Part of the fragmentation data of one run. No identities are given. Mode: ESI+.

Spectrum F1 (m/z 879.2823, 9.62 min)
471.1075: I = 1.000
473.1036: I = 0.479
472.1104: I = 0.221
474.1060: I = 0.096
471.1745: I = 0.055
473.1543: I = 0.049
172.1182: I = 0.042
305.9821: I = 0.038
475.1003: I = 0.036
603.5314: I = 0.030
349.1391: I = 0.029
760.4842: I = 0.028
162.0768: I = 0.027
875.5594: I = 0.026

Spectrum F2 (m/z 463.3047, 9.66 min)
463.3039: I = 1.000
123.0816: I = 0.894
124.0858: I = 0.826
351.1769: I = 0.773
417.3344: I = 0.599
105.0690: I = 0.591
254.8441: I = 0.568
415.3862: I = 0.568
209.1145: I = 0.545
113.0934: I = 0.515
387.3433: I = 0.515
461.3583: I = 0.508
225.1811: I = 0.500
153.0947: I = 0.462

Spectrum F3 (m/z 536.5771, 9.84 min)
536.5775: I = 1.000
284.2968: I = 0.233
534.4130: I = 0.181
248.1236: I = 0.178
181.1268: I = 0.166
265.2711: I = 0.156
264.2647: I = 0.135
533.3732: I = 0.130
83.0846: I = 0.121
286.1770: I = 0.119
533.4158: I = 0.117
109.0981: I = 0.105
236.1337: I = 0.105
489.3124: I = 0.104

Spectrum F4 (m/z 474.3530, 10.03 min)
361.1930: I = 1.000
305.1287: I = 0.564
474.3549: I = 0.426
249.0690: I = 0.374
362.1888: I = 0.367
172.1173: I = 0.333
362.2275: I = 0.311
121.0126: I = 0.190
153.0002: I = 0.188
365.2349: I = 0.172
417.2531: I = 0.170
301.3665: I = 0.168
174.1097: I = 0.161
266.0706: I = 0.159

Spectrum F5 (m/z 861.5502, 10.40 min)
527.3012: I = 1.000
471.2352: I = 0.892
415.1737: I = 0.824
581.2378: I = 0.650
619.2899: I = 0.476
416.1807: I = 0.430
528.3044: I = 0.425
637.3010: I = 0.303
267.1189: I = 0.289
731.4161: I = 0.287
472.2388: I = 0.286
675.3450: I = 0.281
529.3085: I = 0.226
563.2242: I = 0.225

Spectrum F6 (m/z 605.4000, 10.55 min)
605.4033: I = 1.000
166.0965: I = 0.284
493.2750: I = 0.255
225.0758: I = 0.233
545.3814: I = 0.213
603.4562: I = 0.177
603.4041: I = 0.173
207.0616: I = 0.166
249.1558: I = 0.160
177.0626: I = 0.157
125.0696: I = 0.155
322.1700: I = 0.146
180.0748: I = 0.144
354.2234: I = 0.144

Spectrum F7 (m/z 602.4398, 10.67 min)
225.0763: I = 1.000
602.4350: I = 0.738
179.0689: I = 0.647
207.0676: I = 0.645
545.3896: I = 0.601
600.4196: I = 0.339
433.2516: I = 0.328
490.3226: I = 0.325
57.0576: I = 0.229
261.1637: I = 0.202
489.2934: I = 0.202
196.1478: I = 0.199
133.0663: I = 0.194
112.0933: I = 0.188

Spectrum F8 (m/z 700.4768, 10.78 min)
700.4734: I = 1.000
588.3594: I = 0.187
260.1608: I = 0.158
184.0711: I = 0.153
247.1692: I = 0.137
320.1472: I = 0.135
641.4568: I = 0.134
257.1417: I = 0.127
96.9198: I = 0.122
494.0277: I = 0.118
184.2168: I = 0.116
321.1536: I = 0.116
221.1453: I = 0.113
243.9236: I = 0.113

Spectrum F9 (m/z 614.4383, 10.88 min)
614.4401: I = 1.000
502.3197: I = 0.254
307.2065: I = 0.178
555.4783: I = 0.143
273.1210: I = 0.136
408.9456: I = 0.130
557.2130: I = 0.130
107.0873: I = 0.128
176.0619: I = 0.128
497.3744: I = 0.128
612.3985: I = 0.128
277.1070: I = 0.126
288.1914: I = 0.124
286.3015: I = 0.122

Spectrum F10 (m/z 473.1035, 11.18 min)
172.1149: I = 1.000
471.0985: I = 0.528
473.1060: I = 0.416
116.0528: I = 0.358
288.0359: I = 0.275
471.3819: I = 0.264
195.0859: I = 0.221
471.3474: I = 0.221
471.4186: I = 0.217
427.2293: I = 0.170
286.0381: I = 0.163
214.1572: I = 0.152
282.1922: I = 0.150
428.4299: I = 0.143

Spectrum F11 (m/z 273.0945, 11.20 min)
175.0635: I = 1.000
188.0680: I = 0.455
147.0695: I = 0.426
146.0629: I = 0.395
186.0552: I = 0.366
148.0860: I = 0.306
176.0721: I = 0.250
230.1373: I = 0.245
159.0633: I = 0.192
100.0801: I = 0.172
159.0934: I = 0.170
185.1108: I = 0.167
233.1332: I = 0.154
121.0775: I = 0.152

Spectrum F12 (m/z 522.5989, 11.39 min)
522.5981: I = 1.000
270.3170: I = 0.077
520.5814: I = 0.040
508.4920: I = 0.036
213.0190: I = 0.036
520.5327: I = 0.036
85.1062: I = 0.033
243.1610: I = 0.032
101.0799: I = 0.031
261.1627: I = 0.031
270.2701: I = 0.030
434.3885: I = 0.029
506.5665: I = 0.029
451.3503: I = 0.028

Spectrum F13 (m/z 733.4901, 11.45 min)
184.0742: I = 1.000
733.4879: I = 0.547
185.0770: I = 0.409
589.5083: I = 0.292
591.5310: I = 0.250
589.5369: I = 0.197
618.5139: I = 0.174
590.5541: I = 0.170
562.9114: I = 0.159
101.0714: I = 0.151
312.1149: I = 0.151
730.5974: I = 0.149
480.3198: I = 0.141
489.5118: I = 0.136

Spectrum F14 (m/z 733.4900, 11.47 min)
184.0752: I = 1.000
733.4844: I = 0.391
617.5170: I = 0.182
207.1104: I = 0.175
279.0845: I = 0.171
664.4124: I = 0.139
104.1093: I = 0.137
389.1964: I = 0.137
195.8675: I = 0.129
95.0932: I = 0.125
356.2624: I = 0.125
239.0899: I = 0.123
202.1062: I = 0.121
327.1924: I = 0.111

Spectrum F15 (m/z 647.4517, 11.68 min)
647.4529: I = 1.000
124.0897: I = 0.234
536.3306: I = 0.200
264.2714: I = 0.198
535.3257: I = 0.181
645.4821: I = 0.159
537.3522: I = 0.145
213.0796: I = 0.133
432.2262: I = 0.123
471.1206: I = 0.123
645.5547: I = 0.116
71.0984: I = 0.113
265.2690: I = 0.111
291.2309: I = 0.109

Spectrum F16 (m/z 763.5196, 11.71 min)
184.0738: I = 1.000
101.0705: I = 0.420
760.5771: I = 0.159
761.5964: I = 0.108
97.0807: I = 0.090
140.0689: I = 0.089
140.0853: I = 0.088
311.2725: I = 0.088
342.9615: I = 0.086
636.4567: I = 0.085
102.0670: I = 0.084
323.2211: I = 0.082
729.4604: I = 0.082
292.1945: I = 0.081

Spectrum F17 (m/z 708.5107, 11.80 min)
607.3904: I = 1.000
663.4512: I = 0.905
551.3285: I = 0.696
608.3894: I = 0.457
664.4528: I = 0.298
495.2661: I = 0.293
609.3921: I = 0.245
552.3265: I = 0.222
439.2029: I = 0.129
440.2140: I = 0.110
665.4595: I = 0.110
497.2770: I = 0.088
496.2714: I = 0.087
706.5847: I = 0.081

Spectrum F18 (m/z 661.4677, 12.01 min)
661.4648: I = 1.000
495.2657: I = 0.322
225.0744: I = 0.253
551.3217: I = 0.230
601.4539: I = 0.186
85.1023: I = 0.182
349.3169: I = 0.182
449.3285: I = 0.177
659.5589: I = 0.175
396.3370: I = 0.161
420.4361: I = 0.161
310.2408: I = 0.159
553.3801: I = 0.159
220.9737: I = 0.154

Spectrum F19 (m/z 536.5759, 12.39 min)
536.5760: I = 1.000
492.5542: I = 0.156
254.2898: I = 0.144
282.3229: I = 0.144
175.0397: I = 0.140
180.1041: I = 0.138
239.0923: I = 0.127
101.0706: I = 0.125
165.1658: I = 0.121
368.1243: I = 0.121
95.0832: I = 0.119
96.0860: I = 0.119
372.4465: I = 0.119
472.5123: I = 0.117

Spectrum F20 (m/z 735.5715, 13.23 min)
184.0741: I = 1.000
185.0788: I = 0.189
697.4894: I = 0.177
313.1608: I = 0.099
590.5224: I = 0.099
735.5800: I = 0.099
321.2287: I = 0.095
433.4352: I = 0.093
203.0902: I = 0.092
125.0012: I = 0.089
200.9486: I = 0.088
591.5209: I = 0.088
86.0954: I = 0.086
153.0674: I = 0.086

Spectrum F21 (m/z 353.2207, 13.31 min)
230.1424: I = 1.000
148.0881: I = 0.983
231.1415: I = 0.337
124.0856: I = 0.282
149.0886: I = 0.194
125.0886: I = 0.175
189.1117: I = 0.140
213.1150: I = 0.135
249.1392: I = 0.115
172.1070: I = 0.114
195.1113: I = 0.112
155.9436: I = 0.109
251.1040: I = 0.109
165.1202: I = 0.104

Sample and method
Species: Pseudomonas aeruginosa
Acquired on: maXis
Study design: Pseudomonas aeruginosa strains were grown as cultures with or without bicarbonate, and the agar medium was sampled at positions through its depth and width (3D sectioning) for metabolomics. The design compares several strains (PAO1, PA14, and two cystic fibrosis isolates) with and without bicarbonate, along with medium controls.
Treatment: bicarbonate
Strain: PAO1
Project: Bicarbonate and Pseudomonas 3D
Keywords: 3D Microbial culture
